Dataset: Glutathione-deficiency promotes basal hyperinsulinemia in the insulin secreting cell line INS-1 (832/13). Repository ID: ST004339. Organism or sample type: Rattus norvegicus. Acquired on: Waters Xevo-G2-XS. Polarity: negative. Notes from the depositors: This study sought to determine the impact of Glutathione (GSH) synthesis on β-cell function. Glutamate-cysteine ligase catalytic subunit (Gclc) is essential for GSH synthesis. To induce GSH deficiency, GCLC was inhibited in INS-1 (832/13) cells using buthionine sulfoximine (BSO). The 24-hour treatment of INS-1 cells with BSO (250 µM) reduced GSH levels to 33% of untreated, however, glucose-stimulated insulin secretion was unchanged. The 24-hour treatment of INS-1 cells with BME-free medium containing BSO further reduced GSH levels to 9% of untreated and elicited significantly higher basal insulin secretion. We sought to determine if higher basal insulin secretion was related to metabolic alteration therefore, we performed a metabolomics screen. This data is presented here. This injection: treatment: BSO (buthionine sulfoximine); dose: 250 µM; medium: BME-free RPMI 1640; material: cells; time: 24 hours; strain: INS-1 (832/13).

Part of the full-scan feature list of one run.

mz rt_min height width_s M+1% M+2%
470.535 5.00 1.5e4 3 - -
457.016 5.00 2.3e4 20 - -
1190.021 5.00 5.4e3 4 - -
292.010 5.01 4.7e4 21 - -
659.005 5.01 7.6e3 3 - -
1172.987 5.01 1.5e4 2 - -
540.027 5.01 6.9e3 2 - -
854.996 5.02 1.3e4 5 - -
731.013 5.02 7.2e3 15 - -
1102.010 5.02 6.6e3 6 - -
1084.008 5.02 5.5e3 4 - -
524.003 5.03 2.1e4 19 - -
1137.007 5.03 1.2e4 14 - -
690.993 5.03 1.0e4 11 - -
1086.990 5.03 9.4e3 19 - -
771.012 5.03 8.1e3 16 - -
1121.990 5.03 7.8e3 8 - -
920.002 5.03 6.7e3 13 - -
619.141 5.03 6.6e3 5 - -
1168.993 5.03 1.0e4 19 40 -
649.010 5.03 4.9e3 16 - -
868.033 5.04 6.2e3 10 - -
1165.012 5.05 1.4e4 18 - -
537.440 5.05 1.0e4 9 - -
1004.984 5.05 7.7e3 16 - -
994.980 5.05 5.0e3 5 - -
862.010 5.05 6.8e3 4 - -
1020.003 5.05 5.8e3 10 - -
1097.026 5.06 7.6e4 17 26 9
537.250 5.06 7.5e4 16 - -
1179.030 5.06 6.3e4 17 31 -
293.012 5.06 1.1e4 21 - -
359.996 5.06 7.6e3 6 - -
362.977 5.06 5.7e3 7 - -
922.992 5.06 5.2e3 4 - -
672.994 5.07 4.6e4 9 15 -
590.992 5.07 3.9e4 9 - -
534.015 5.07 3.5e4 4 - -
754.996 5.07 2.9e4 6 23 -
919.001 5.07 2.6e4 10 - -
836.999 5.07 2.5e4 11 28 -
1001.007 5.07 2.0e4 15 38 21
1083.007 5.07 1.8e4 11 - -
619.472 5.07 1.4e4 12 - -
1026.018 5.07 1.3e4 15 - -
441.999 5.07 1.2e4 22 28 -
868.041 5.07 7.7e3 12 - -
1166.023 5.07 6.9e3 17 58 -
860.966 5.07 6.2e3 4 - -
525.005 5.07 6.2e3 14 - -
347.012 5.07 5.0e3 19 - -
616.021 5.08 4.0e4 4 - -
452.013 5.08 2.7e4 4 - -
370.009 5.08 2.5e4 4 - -
780.027 5.08 2.1e4 4 - -
288.008 5.08 1.9e4 4 - -
206.003 5.08 7.6e3 3 - -
675.019 5.08 7.5e3 11 - -
593.020 5.08 7.3e3 9 - -
124.000 5.08 6.9e3 4 - -
988.018 5.08 6.0e3 16 - -
757.026 5.08 5.7e3 17 - -
684.008 5.08 5.0e3 11 - -
921.035 5.08 5.0e3 6 - -
698.022 5.08 3.0e4 11 25 -
701.507 5.09 1.6e4 14 - -
944.015 5.09 9.8e3 13 - -
947.350 5.09 8.3e3 15 - -
1184.012 5.09 7.6e3 13 - -
1152.038 5.09 6.6e3 4 - -
511.017 5.09 6.6e3 18 - -
867.035 5.09 4.0e4 17 - -
783.312 5.09 2.6e4 16 - -
865.327 5.09 1.3e4 14 - -
772.999 5.10 9.0e3 3 - -
862.021 5.10 9.2e3 8 - -
50.012 5.10 7.4e3 6 - -
1114.048 5.10 6.0e3 10 - -
1031.043 5.11 3.5e4 16 - -
1069.020 5.11 3.1e4 18 - -
622.029 5.12 8.4e3 18 - -
470.254 5.12 8.1e3 17 - -
1113.046 5.12 3.0e4 16 - -
1151.023 5.12 2.8e4 18 - -
225.025 5.12 1.6e4 17 - -
1039.996 5.12 5.1e3 3 - -
785.032 5.13 4.9e4 17 - -
223.173 5.13 4.3e4 3 - -
719.046 5.13 6.3e3 16 - -
552.463 5.13 3.5e4 15 - -
328.979 5.13 7.0e3 3 - -
965.067 5.13 5.2e3 6 - -
1196.054 5.14 6.4e3 16 - -
1083.013 5.14 1.4e4 8 45 -
1040.984 5.14 8.3e3 13 - -
1032.044 5.14 7.2e3 16 - -
1150.021 5.15 8.0e4 18 - -
472.035 5.15 1.6e4 18 - -
593.021 5.15 7.5e3 8 - -
1046.073 5.16 1.7e4 3 - -
1180.039 5.16 1.7e4 3 - -
1114.057 5.17 6.4e3 6 - -
965.062 5.17 5.7e3 6 - -
1185.012 5.17 5.2e3 4 - -
797.562 5.17 8.4e4 14 - -
1194.049 5.17 8.4e4 16 - -
1043.382 5.17 8.1e4 11 - -
552.578 5.17 7.0e4 16 - -
1125.394 5.17 4.7e4 9 - -
797.181 5.17 4.2e4 14 - -
879.588 5.17 4.1e4 10 - -
636.043 5.17 3.6e4 16 - -
961.617 5.17 2.9e4 9 - -
797.695 5.17 2.5e4 9 - -
263.096 5.17 1.3e4 4 - -
1043.643 5.17 8.3e3 8 - -
883.057 5.17 5.1e3 11 - -
554.039 5.18 2.7e4 17 - -
233.088 5.18 6.3e3 2 - -
704.030 5.18 1.0e4 18 - -
1152.028 5.18 7.8e3 7 - -
714.937 5.18 5.8e3 8 - -
308.030 5.18 4.9e3 7 - -
1195.052 5.19 2.6e4 16 - -
147.067 5.19 9.3e3 9 - -
882.054 5.19 2.1e4 15 - -
1180.027 5.19 1.9e4 4 33 -
786.033 5.19 7.4e3 18 - -
1184.003 5.19 7.4e3 3 - -
1190.029 5.19 6.7e3 4 - -
658.995 5.19 6.2e3 3 - -
1046.062 5.20 1.7e4 15 27 -
390.032 5.20 1.0e4 19 - -
1070.021 5.20 7.6e3 19 - -
307.027 5.20 6.2e4 20 - -
961.198 5.20 1.1e4 9 - -
716.803 5.21 5.9e4 12 - -
552.704 5.21 3.2e4 15 - -
470.435 5.21 2.5e4 17 - -
634.504 5.21 2.5e4 13 - -
675.028 5.21 6.3e3 4 - -
771.019 5.21 5.1e3 3 - -
470.535 5.21 1.4e4 6 - -
511.011 5.21 6.3e3 4 - -
890.986 5.22 5.1e3 2 - -
1122.985 5.23 1.2e4 19 39 -
1152.016 5.23 5.8e3 3 - -
1183.009 5.24 2.4e4 19 - -
1101.005 5.24 2.3e4 18 31 19
1019.001 5.24 2.0e4 19 34 18
854.994 5.24 1.5e4 14 24 -
772.987 5.24 1.1e4 4 25 -
1040.981 5.24 1.0e4 5 - -
1086.984 5.24 9.0e3 3 49 -
1083.999 5.24 5.9e3 2 - -
233.088 5.24 5.5e3 2 - -
936.999 5.24 1.5e4 19 31 20
375.012 5.24 1.3e4 4 - -
690.988 5.24 1.1e4 11 - -
1137.012 5.24 1.1e4 5 - -
1004.987 5.24 6.4e3 4 - -
922.981 5.24 5.0e3 12 - -
223.170 5.25 5.9e4 20 - -
972.996 5.25 1.2e4 5 22 -
1055.003 5.25 1.2e4 14 - -
223.292 5.25 1.2e4 3 - -
772.992 5.25 1.1e4 19 23 -
608.988 5.25 8.9e3 14 - -
1121.987 5.25 6.6e3 10 - -
526.980 5.25 6.0e3 5 - -
444.982 5.25 5.4e3 9 - -
1060.005 5.25 5.3e3 2 - -
922.975 5.25 5.2e3 5 - -
1078.992 5.25 8.3e3 3 - -
958.982 5.25 6.8e3 17 - -
1119.997 5.25 6.4e3 2 - -
427.016 5.26 5.8e4 5 9 5
509.018 5.26 5.7e4 4 11 -
410.985 5.26 5.1e4 6 9 -
1172.978 5.26 5.1e4 3 27 13
591.021 5.26 3.5e4 3 15 -
914.981 5.26 9.4e3 3 28 -
996.987 5.26 8.4e3 2 27 -
1071.984 5.26 7.9e3 3 47 -
565.102 5.26 7.9e3 8 - -
955.987 5.26 7.8e3 3 - -
1037.990 5.26 7.1e3 3 - -
1106.966 5.26 5.7e3 4 - -
1153.985 5.26 5.2e3 3 69 -
840.974 5.26 5.1e3 3 - -
1090.976 5.26 5.6e4 3 25 10
345.014 5.26 5.2e4 6 9 -
492.988 5.26 4.9e4 5 11 -
1008.974 5.26 4.3e4 3 23 16
1038.986 5.26 2.6e4 11 - -
926.968 5.26 2.6e4 4 22 24
832.983 5.26 1.2e4 3 23 -
873.981 5.26 1.0e4 3 - -
989.980 5.26 6.8e3 3 42 -
1106.980 5.26 6.1e3 3 - -
